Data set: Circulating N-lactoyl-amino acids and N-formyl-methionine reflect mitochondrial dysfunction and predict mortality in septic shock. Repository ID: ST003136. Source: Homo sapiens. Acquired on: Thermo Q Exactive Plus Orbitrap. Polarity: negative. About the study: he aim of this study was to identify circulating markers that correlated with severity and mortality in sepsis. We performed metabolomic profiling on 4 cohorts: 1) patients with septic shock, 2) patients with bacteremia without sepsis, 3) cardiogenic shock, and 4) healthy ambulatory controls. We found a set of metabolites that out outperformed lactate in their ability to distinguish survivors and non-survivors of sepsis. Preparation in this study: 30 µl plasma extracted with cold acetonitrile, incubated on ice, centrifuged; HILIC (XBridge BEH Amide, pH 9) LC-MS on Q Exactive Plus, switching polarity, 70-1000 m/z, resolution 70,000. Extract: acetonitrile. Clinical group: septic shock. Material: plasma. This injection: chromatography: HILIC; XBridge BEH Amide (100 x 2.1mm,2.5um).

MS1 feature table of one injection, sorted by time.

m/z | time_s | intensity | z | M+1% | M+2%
266.055 | 335 | 3.6e5 | - | - | -
157.020 | 335 | 3.0e5 | - | - | -
156.964 | 335 | 2.1e5 | - | - | -
156.937 | 335 | 7.9e4 | - | - | -
311.098 | 336 | 5.4e5 | - | - | -
157.060 | 336 | 2.9e5 | - | - | -
233.007 | 336 | 1.3e5 | - | - | -
393.883 | 336 | 8.3e4 | - | - | -
181.986 | 336 | 7.9e4 | - | - | -
201.124 | 337 | 5.7e5 | - | - | -
296.901 | 337 | 3.9e5 | - | - | -
265.075 | 337 | 2.4e5 | - | - | -
120.017 | 337 | 1.4e5 | - | - | -
244.113 | 337 | 1.2e5 | - | - | -
219.038 | 337 | 1.2e5 | - | - | -
394.859 | 337 | 1.1e5 | - | - | -
95.014 | 337 | 1.1e5 | - | - | -
114.028 | 337 | 1.1e5 | - | - | -
97.965 | 337 | 9.5e4 | - | - | -
197.093 | 337 | 9.3e4 | - | - | -
271.114 | 339 | 6.6e5 | - | - | -
268.104 | 339 | 3.2e5 | - | - | -
85.030 | 339 | 2.7e5 | - | - | -
221.031 | 339 | 2.5e5 | - | - | -
196.926 | 339 | 2.0e5 | - | - | -
199.012 | 339 | 1.7e5 | - | - | -
181.072 | 339 | 1.7e5 | - | - | -
286.060 | 339 | 1.7e5 | - | - | -
267.090 | 339 | 1.6e5 | - | - | -
314.005 | 339 | 1.3e5 | - | - | -
215.015 | 339 | 1.1e5 | - | - | -
217.012 | 339 | 1.0e5 | - | - | -
117.056 | 339 | 9.2e4 | - | - | -
144.006 | 339 | 8.8e4 | - | - | -
184.073 | 339 | 8.4e4 | - | - | -
215.104 | 339 | 7.4e4 | - | - | -
90.010 | 339 | 7.0e4 | - | - | -
352.868 | 339 | 6.9e4 | - | - | -
293.176 | 339 | 6.9e4 | - | - | -
199.001 | 340 | 8.7e5 | - | - | -
